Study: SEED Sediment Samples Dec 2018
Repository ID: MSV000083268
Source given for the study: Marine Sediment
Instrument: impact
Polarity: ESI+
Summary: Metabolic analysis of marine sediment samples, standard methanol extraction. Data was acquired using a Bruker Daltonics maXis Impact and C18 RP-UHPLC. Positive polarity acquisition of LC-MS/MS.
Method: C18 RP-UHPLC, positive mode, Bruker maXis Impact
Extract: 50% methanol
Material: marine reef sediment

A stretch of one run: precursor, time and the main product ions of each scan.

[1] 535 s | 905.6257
133.086 : 0.01
338.313 : 0.01
747.533 : 0.01
905.625 : 1.00

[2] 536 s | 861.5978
337.311 : 0.01
338.315 : 0.01
861.599 : 1.00

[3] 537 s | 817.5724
307.265 : 0.01
817.572 : 1.00

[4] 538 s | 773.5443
307.260 : 0.01
338.316 : 0.01
773.545 : 1.00

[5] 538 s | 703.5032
133.089 : 0.02
227.199 : 0.02
307.267 : 0.06
337.311 : 0.11
338.316 : 0.04
701.486 : 1.00
703.498 : 0.19

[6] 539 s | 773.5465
133.085 : 0.01
307.267 : 0.01
633.151 : 0.01
773.545 : 1.00

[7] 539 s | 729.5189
307.264 : 0.01
729.519 : 1.00

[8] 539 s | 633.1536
133.085 : 0.03
223.064 : 0.05
225.060 : 0.03
227.200 : 0.03
281.052 : 0.03
286.001 : 0.02
300.068 : 0.05
301.062 : 0.03
355.075 : 0.10
356.071 : 0.04
357.067 : 0.08
359.071 : 0.03
374.096 : 0.03
631.479 : 0.09
633.153 : 1.00

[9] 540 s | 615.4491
149.041 : 0.04
223.065 : 0.06
225.052 : 0.03
227.198 : 0.03
266.997 : 0.03
285.009 : 0.05
287.011 : 0.04
335.217 : 0.06
355.083 : 0.04
356.077 : 0.09
357.069 : 0.09
358.075 : 0.03
372.101 : 0.03
373.101 : 0.03
615.448 : 1.00

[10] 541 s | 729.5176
307.264 : 0.05
308.266 : 0.02
685.442 : 0.04
686.459 : 0.01
729.518 : 1.00

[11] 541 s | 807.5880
177.113 : 0.04
307.262 : 0.09
807.589 : 1.00

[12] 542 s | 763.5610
763.562 : 1.00

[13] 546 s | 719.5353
133.087 : 0.02
162.905 : 0.02
307.259 : 0.03
719.535 : 1.00

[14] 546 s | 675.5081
675.508 : 1.00

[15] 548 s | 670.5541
103.074 : 1.00
184.890 : 0.57
307.268 : 0.60
308.266 : 0.40

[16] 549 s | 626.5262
89.061 : 0.03
103.075 : 0.05
147.100 : 0.04
289.946 : 0.02
331.954 : 0.02
351.960 : 0.02
393.973 : 0.04
415.975 : 0.03
477.004 : 0.04
478.995 : 0.07
540.010 : 0.04
541.013 : 0.18
542.015 : 0.03
559.020 : 0.05
622.035 : 0.04
623.038 : 1.00
624.041 : 0.35
626.519 : 0.04

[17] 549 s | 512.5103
184.886 : 0.04
228.232 : 0.04
256.264 : 1.00
257.268 : 0.14
258.268 : 0.03
274.232 : 0.03
274.275 : 0.08
283.265 : 0.90
284.269 : 0.24
311.297 : 0.07
512.507 : 0.83

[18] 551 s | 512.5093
70.066 : 0.02
88.075 : 0.02
102.092 : 0.04
184.889 : 0.02
228.231 : 0.08
230.248 : 0.02
255.232 : 0.02
256.265 : 1.00
257.271 : 0.13
274.275 : 0.07
275.279 : 0.02
283.264 : 0.82
284.269 : 0.17
311.296 : 0.04
512.509 : 0.88

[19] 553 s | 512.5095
102.092 : 0.03
228.238 : 0.03
256.265 : 1.00
257.269 : 0.13
258.273 : 0.03
274.278 : 0.08
283.265 : 0.85
284.270 : 0.20
285.274 : 0.02
311.300 : 0.04
512.510 : 0.84

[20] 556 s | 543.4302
256.265 : 0.15
257.266 : 0.05
283.268 : 0.12
284.301 : 0.07
284.815 : 0.07
311.298 : 0.15
312.299 : 0.08
540.537 : 0.21
541.547 : 0.11
543.429 : 1.00

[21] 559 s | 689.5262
184.886 : 0.05
227.199 : 0.19
284.814 : 0.12
307.264 : 0.08
324.815 : 0.05
686.461 : 0.31
686.962 : 0.23
687.477 : 0.12
689.524 : 1.00

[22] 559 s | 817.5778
140.069 : 0.01
190.902 : 0.01
199.173 : 0.01
227.200 : 0.01
228.201 : 0.01
284.815 : 0.01
307.267 : 0.01
817.576 : 1.00

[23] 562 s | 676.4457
140.072 : 0.08
227.202 : 0.17
284.819 : 0.04
307.261 : 0.06
342.775 : 0.04
674.761 : 0.10
676.446 : 1.00

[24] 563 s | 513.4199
102.091 : 0.01
184.888 : 0.01
228.235 : 0.02
256.267 : 0.30
257.270 : 0.04
274.274 : 0.02
275.285 : 0.01
283.267 : 0.24
284.270 : 0.07
311.300 : 0.02
513.419 : 1.00

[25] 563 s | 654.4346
227.203 : 0.12
228.203 : 0.01
284.817 : 0.02
285.815 : 0.01
554.340 : 0.01
654.434 : 1.00

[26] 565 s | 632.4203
80.947 : 0.01
227.202 : 0.11
228.205 : 0.02
284.817 : 0.01
532.834 : 0.01
612.064 : 0.01
629.424 : 0.01
630.744 : 0.01
632.419 : 1.00

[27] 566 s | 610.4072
140.069 : 0.01
184.891 : 0.01
185.888 : 0.01
227.201 : 0.20
228.205 : 0.04
277.148 : 0.01
284.821 : 0.01
285.010 : 0.01
355.073 : 0.01
541.405 : 0.01
585.400 : 0.01
610.405 : 1.00

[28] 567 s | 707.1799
149.048 : 0.01
207.032 : 0.01
223.064 : 0.04
224.066 : 0.01
285.013 : 0.01
291.241 : 0.01
301.058 : 0.02
307.263 : 0.01
343.022 : 0.02
355.072 : 0.04
356.078 : 0.02
357.070 : 0.06
358.073 : 0.01
361.034 : 0.02
373.105 : 0.02
431.095 : 0.02
610.405 : 0.02
707.177 : 1.00

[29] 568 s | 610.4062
184.889 : 0.01
227.202 : 0.12
228.205 : 0.01
355.072 : 0.01
356.080 : 0.01
582.716 : 0.01
610.406 : 1.00

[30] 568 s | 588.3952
227.203 : 0.16
228.204 : 0.02
476.000 : 0.01
488.301 : 0.01
558.028 : 0.01
586.065 : 0.01
588.392 : 1.00

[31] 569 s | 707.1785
184.888 : 0.03
284.822 : 0.05
285.006 : 0.04
307.267 : 0.13
339.330 : 0.11
355.078 : 0.04
357.071 : 0.05
371.098 : 0.04
588.392 : 0.08
588.892 : 0.07
707.176 : 1.00

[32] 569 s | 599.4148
115.115 : 0.05
173.152 : 0.07
184.889 : 0.05
227.202 : 1.00
228.205 : 0.08
596.609 : 0.10
597.383 : 0.07
597.604 : 0.05
597.740 : 0.09

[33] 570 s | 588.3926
227.203 : 0.07
228.205 : 0.01
558.020 : 0.01
586.049 : 0.01
588.392 : 1.00

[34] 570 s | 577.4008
80.946 : 0.02
184.888 : 0.04
227.202 : 1.00
228.205 : 0.20
229.210 : 0.02
437.199 : 0.02
575.387 : 0.04

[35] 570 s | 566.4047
227.202 : 1.00
228.205 : 0.19
283.262 : 0.04
284.295 : 0.05
310.314 : 0.04
311.300 : 0.05

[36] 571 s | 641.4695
140.070 : 0.03
162.908 : 0.03
227.201 : 0.05
283.266 : 0.02
284.817 : 0.07
339.330 : 0.04
342.770 : 0.02
641.469 : 1.00

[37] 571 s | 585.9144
80.948 : 0.17
184.888 : 0.38
227.202 : 1.00
228.205 : 0.16
475.997 : 0.16
558.024 : 0.62

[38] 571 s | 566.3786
227.203 : 0.05
228.209 : 0.01
284.297 : 0.01
566.378 : 1.00

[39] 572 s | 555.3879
95.084 : 0.02
109.101 : 0.03
227.202 : 1.00
228.205 : 0.22
229.209 : 0.02
283.284 : 0.02
284.814 : 0.02
552.634 : 0.02
553.370 : 0.03

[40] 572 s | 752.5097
80.948 : 0.02
133.088 : 0.03
177.116 : 0.02
195.125 : 0.03
284.817 : 0.03
286.817 : 0.02
307.265 : 0.20
308.270 : 0.04
342.771 : 0.02
446.722 : 0.02
585.405 : 0.02
603.376 : 0.04
603.897 : 0.02
604.379 : 0.02
750.482 : 0.02
752.506 : 1.00

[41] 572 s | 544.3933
227.202 : 1.00
228.206 : 0.10
541.545 : 0.09

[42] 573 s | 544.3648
227.202 : 0.05
228.205 : 0.01
544.364 : 1.00

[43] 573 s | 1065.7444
227.202 : 0.03
228.204 : 0.01
1061.785 : 0.01
1065.744 : 1.00

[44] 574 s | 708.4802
89.063 : 0.02
133.086 : 0.03
184.888 : 0.02
285.817 : 0.03
307.267 : 0.14
544.357 : 0.03
559.353 : 0.15
559.853 : 0.10
708.481 : 1.00

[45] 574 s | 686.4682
190.902 : 0.03
307.264 : 0.08
354.081 : 0.02
355.073 : 0.02
429.098 : 0.02
537.339 : 0.19
537.838 : 0.11
538.341 : 0.04
538.842 : 0.02
686.466 : 1.00

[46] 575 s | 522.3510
188.910 : 0.01
227.203 : 0.11
228.206 : 0.03
283.266 : 0.01
522.351 : 1.00

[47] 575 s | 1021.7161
227.203 : 0.03
228.206 : 0.01
1021.717 : 1.00

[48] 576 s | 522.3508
80.948 : 0.03
184.890 : 0.03
190.904 : 0.05
227.201 : 0.08
354.081 : 0.04
522.350 : 1.00

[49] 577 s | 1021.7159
227.202 : 0.03
228.207 : 0.01
229.208 : 0.01
1019.679 : 0.01
1021.716 : 1.00

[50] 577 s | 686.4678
133.088 : 0.08
227.204 : 0.05
307.270 : 0.11
310.290 : 0.05
409.298 : 0.06
453.327 : 0.05
497.357 : 0.05
542.381 : 0.07
585.416 : 0.05
686.465 : 1.00

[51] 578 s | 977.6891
227.202 : 0.02
228.206 : 0.01
977.690 : 1.00

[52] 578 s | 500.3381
184.891 : 0.14
284.816 : 0.13
500.338 : 1.00

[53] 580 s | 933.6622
227.202 : 0.02
228.206 : 0.01
933.662 : 1.00

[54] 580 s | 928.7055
227.202 : 1.00
228.205 : 0.13
229.210 : 0.01
271.229 : 0.02
359.284 : 0.02
928.708 : 0.10

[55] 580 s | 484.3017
162.993 : 0.06
164.985 : 0.07
184.891 : 0.07
207.016 : 0.19
209.011 : 0.14
227.202 : 1.00
228.207 : 0.22
251.044 : 0.32
253.039 : 0.06
277.060 : 0.11
279.076 : 0.08
295.071 : 0.16
339.097 : 0.13
341.098 : 0.07
383.122 : 0.09
385.123 : 0.07
427.151 : 0.10
471.171 : 0.06

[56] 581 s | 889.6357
227.202 : 0.01
228.206 : 0.01
889.636 : 1.00

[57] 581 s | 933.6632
227.201 : 0.02
228.204 : 0.01
933.663 : 1.00

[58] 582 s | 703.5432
355.074 : 0.06
703.539 : 1.00

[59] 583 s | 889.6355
227.202 : 0.02
228.206 : 0.01
889.636 : 1.00

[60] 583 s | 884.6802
133.085 : 0.01
227.202 : 1.00
228.206 : 0.16
229.208 : 0.02
271.228 : 0.02
307.264 : 0.01
884.678 : 0.11
